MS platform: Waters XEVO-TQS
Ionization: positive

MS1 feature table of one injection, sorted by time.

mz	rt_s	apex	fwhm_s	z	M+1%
305.773	13	4.1e6	14	-	-
112.642	13	3.9e6	16	-	-
488.670	21	4.2e6	18	-	-
341.321	21	3.4e6	24	-	-
112.957	23	3.9e6	34	-	-
428.673	23	3.9e6	14	-	-
171.202	25	4.7e6	28	-	-
195.407	25	4.6e6	32	-	-
388.463	27	3.7e6	20	-	-
326.068	27	3.4e6	18	-	-
488.102	29	3.8e6	30	-	-
189.041	29	3.7e6	30	-	-
305.773	31	4.9e6	20	-	-
415.375	31	3.9e6	20	-	-
171.328	31	3.7e6	16	-	-
113.146	31	3.6e6	28	-	-
388.400	31	3.6e6	16	-	-
173.093	31	3.4e6	12	-	-
194.714	31	3.2e6	16	-	-
356.006	33	4.0e6	12	-	-
268.397	33	3.8e6	14	-	-
83.770	35	4.6e6	28	-	-
173.156	35	3.5e6	22	-	-
268.082	37	3.9e6	12	-	-
188.915	37	3.4e6	20	-	-
268.334	41	3.8e6	36	-	-
371.825	43	4.6e6	32	-	-
326.194	45	6.2e6	8	-	-
341.194	45	4.9e6	8	-	-
409.009	45	4.3e6	32	-	-
326.320	47	5.5e6	10	-	-
409.324	47	5.4e6	8	-	-
414.745	51	4.9e7	8	-	-
228.436	51	4.6e7	6	-	-
414.681	51	4.3e7	8	-	-
95.937	51	2.3e7	6	-	-
96.063	51	2.1e7	6	-	-
96.189	51	2.1e7	6	-	-
96.000	51	2.1e7	8	-	-
282.264	51	1.1e7	16	-	-
283.146	51	8.6e6	14	-	-
281.759	51	7.8e6	18	-	-
283.335	51	7.6e6	16	-	-
84.590	55	1.2e7	18	-	-
186.078	57	1.5e7	38	-	-
131.679	57	1.4e7	18	-	-
131.616	57	1.0e7	14	-	-
132.373	57	1.0e7	14	-	-
141.261	59	1.8e7	6	-	-
141.135	59	1.5e7	6	-	-
140.882	59	1.3e7	8	-	-
251.001	59	9.0e6	26	-	-
250.749	59	7.2e6	10	-	-
184.629	59	7.1e6	22	-	-
149.770	59	6.2e6	12	-	-
133.255	59	6.1e6	10	-	-
150.023	59	6.0e6	12	-	-
132.877	59	6.0e6	12	-	-
150.149	59	5.7e6	14	-	-
211.228	61	1.3e7	22	-	-
211.354	61	1.2e7	30	-	-
211.165	61	1.2e7	22	-	-
185.133	61	9.5e6	44	-	-
184.944	61	9.3e6	40	-	-
185.196	61	9.1e6	46	-	-
184.818	61	8.9e6	36	-	-
362.623	61	6.9e6	16	-	-
244.005	61	5.5e6	14	-	-
185.448	61	5.1e6	20	-	-
211.039	63	1.2e7	22	-	-
210.913	63	1.2e7	18	-	-
211.102	63	1.2e7	30	-	-
211.291	63	1.1e7	22	-	-
210.976	63	1.1e7	22	-	-
210.850	63	1.1e7	22	-	-
210.787	63	1.0e7	22	-	-
211.418	63	1.0e7	12	-	-
210.724	63	9.0e6	14	-	-
210.661	63	7.3e6	8	-	-
163.197	63	6.1e6	16	-	-
461.633	65	6.5e6	18	-	-
185.322	67	8.3e6	40	-	-
111.066	67	7.1e6	14	-	-
371.573	67	5.8e6	14	-	-
229.192	69	1.2e7	34	-	-
212.993	69	8.5e6	16	-	-
111.003	69	7.4e6	16	-	-
111.129	69	7.1e6	16	-	-
213.245	69	7.0e6	12	-	-
110.688	69	6.4e6	8	-	-
462.138	69	6.4e6	14	-	-
212.930	69	5.9e6	18	-	-
366.531	69	5.4e6	12	-	-
244.320	69	5.3e6	14	-	-
148.699	69	5.1e6	12	-	-
110.877	71	7.9e6	16	-	-
110.940	71	7.8e6	16	-	-
111.255	71	7.7e6	14	-	-
213.119	71	7.5e6	8	-	-
110.814	71	7.4e6	14	-	-
258.628	71	7.3e6	22	-	-
259.006	73	1.0e7	26	-	-
258.817	73	9.3e6	26	-	-
111.192	73	7.0e6	16	-	-
258.565	73	6.4e6	12	-	-
459.869	73	6.0e6	18	-	-
126.762	75	3.1e7	28	-	-
126.888	75	3.1e7	30	-	-
127.014	75	3.0e7	28	-	-
127.078	75	3.0e7	30	-	-
127.141	75	3.0e7	30	-	-
126.951	75	2.9e7	30	-	-
127.204	75	2.9e7	30	-	-
127.267	75	2.9e7	28	-	-
126.825	75	2.8e7	30	-	-
126.699	75	2.7e7	26	-	-
127.330	75	2.5e7	26	-	-
126.636	75	2.5e7	26	-	-
95.180	75	2.2e7	20	-	-
95.117	75	2.1e7	20	-	-
95.054	75	2.0e7	20	-	-
126.573	75	1.9e7	28	-	-
94.928	75	1.9e7	20	-	-
94.865	75	1.9e7	20	-	-
127.393	75	1.8e7	30	-	-
94.676	75	1.7e7	22	-	-
95.307	75	1.6e7	22	-	-
126.510	75	1.2e7	28	-	-
95.370	75	1.2e7	26	-	-
260.960	75	1.1e7	26	-	-
94.550	75	1.1e7	14	-	-
260.645	75	1.0e7	18	-	-
127.456	75	9.5e6	18	-	-
259.069	75	9.0e6	26	-	-
260.582	75	8.4e6	16	-	-
258.691	75	8.1e6	22	-	-
259.195	75	7.7e6	24	-	-
95.811	75	6.9e6	16	-	-
96.252	75	6.5e6	8	-	-
149.203	75	6.5e6	20	-	-
96.315	75	6.4e6	10	-	-
94.991	77	2.1e7	20	-	-
94.802	77	2.0e7	20	-	-
94.739	77	1.8e7	20	-	-
95.244	77	1.7e7	20	-	-
94.613	77	1.4e7	18	-	-
261.401	77	8.9e6	14	-	-
259.258	77	8.8e6	24	-	-
260.519	77	7.0e6	16	-	-
141.009	79	1.5e7	26	-	-
140.756	79	1.4e7	24	-	-
140.693	79	1.3e7	26	-	-
260.897	79	1.2e7	22	-	-
260.771	79	1.1e7	22	-	-
141.324	79	1.1e7	26	-	-
140.567	79	9.5e6	22	-	-
259.132	79	9.1e6	28	-	-
258.880	79	8.8e6	24	-	-
141.387	79	8.4e6	26	-	-
370.943	79	8.3e6	20	-	-
97.009	81	3.6e7	24	-	-
97.198	81	3.6e7	24	-	-
97.135	81	3.6e7	24	-	-
96.883	81	3.5e7	26	-	-
97.072	81	3.5e7	26	-	-
97.261	81	3.4e7	26	-	-
96.946	81	3.4e7	26	-	-
96.756	81	3.1e7	24	-	-
96.819	81	3.1e7	26	-	-
96.693	81	2.8e7	26	-	-
96.630	81	2.7e7	26	-	-
97.324	81	2.2e7	28	-	-
97.387	81	2.0e7	26	-	-
96.567	81	2.0e7	26	-	-
140.882	81	1.4e7	24	-	-
141.072	81	1.4e7	26	-	-
140.819	81	1.4e7	24	-	-
261.212	81	1.2e7	22	-	-
140.630	81	1.2e7	28	-	-
259.321	81	8.2e6	24	-	-
113.083	83	5.0e7	24	-	-
113.272	83	4.5e7	24	-	-
112.516	83	2.3e7	24	-	-
140.946	83	1.4e7	24	-	-
261.023	83	1.3e7	20	-	-
141.198	83	1.3e7	28	-	-
185.826	83	1.3e7	36	-	-
185.889	83	1.3e7	38	-	-
261.086	83	1.3e7	20	-	-
96.504	83	1.3e7	24	-	-
244.950	83	1.3e7	30	-	-
261.275	83	1.2e7	22	-	-
244.761	83	1.2e7	26	-	-
260.834	83	1.2e7	24	-	-
186.330	83	1.1e7	34	-	-
185.763	83	1.1e7	36	-	-
260.708	83	1.1e7	22	-	-
185.700	83	1.1e7	32	-	-
112.453	83	1.0e7	18	-	-
261.338	83	1.0e7	20	-	-
